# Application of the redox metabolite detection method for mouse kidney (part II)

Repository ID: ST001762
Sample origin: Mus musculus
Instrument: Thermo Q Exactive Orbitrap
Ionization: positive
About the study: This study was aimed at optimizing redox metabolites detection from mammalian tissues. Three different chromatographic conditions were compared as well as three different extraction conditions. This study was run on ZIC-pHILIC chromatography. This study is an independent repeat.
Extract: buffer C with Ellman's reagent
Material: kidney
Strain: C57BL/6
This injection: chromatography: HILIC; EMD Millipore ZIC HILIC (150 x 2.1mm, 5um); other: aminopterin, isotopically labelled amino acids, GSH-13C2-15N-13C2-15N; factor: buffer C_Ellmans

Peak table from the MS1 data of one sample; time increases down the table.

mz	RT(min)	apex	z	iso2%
174.040	11.55	1.2e5	-	-
172.152	11.55	1.0e5	-	-
191.103	11.59	8.8e5	-	-
265.111	11.59	8.4e5	-	-
287.135	11.59	6.9e5	1	-
355.019	11.59	5.4e5	-	-
307.161	11.59	3.2e5	-	-
126.022	11.59	3.0e5	-	-
309.129	11.59	2.3e5	-	-
269.116	11.59	1.9e5	-	-
114.066	11.59	1.7e5	-	-
689.125	11.59	1.4e5	-	-
333.140	11.59	1.4e5	-	-
160.133	11.59	1.3e5	-	-
365.105	11.59	1.3e5	-	-
203.052	11.59	1.3e5	-	-
365.160	11.59	1.1e5	-	-
164.008	11.59	1.1e5	-	-
298.097	11.59	1.1e5	-	-
238.155	11.59	1.1e5	-	-
280.092	11.59	1.1e5	-	-
213.084	11.59	9.5e4	-	-
377.001	11.59	8.1e4	-	-
290.146	11.62	1.0e6	1	-
228.196	11.62	3.1e5	-	-
355.259	11.62	7.8e4	-	-
247.140	11.66	4.1e5	-	-
142.948	11.66	3.2e5	-	-
168.990	11.66	1.7e5	-	-
266.115	11.66	1.1e5	-	-
132.102	11.70	5.4e5	-	-
304.161	11.70	4.8e5	-	-
300.192	11.70	1.0e5	-	-
307.124	11.73	2.1e5	-	-
486.202	11.73	2.1e5	-	-
602.021	11.73	1.6e5	1	-
221.149	11.73	8.2e4	-	-
484.277	11.77	3.0e5	1	-
590.090	11.77	2.8e5	1	-
635.141	11.77	1.7e5	-	-
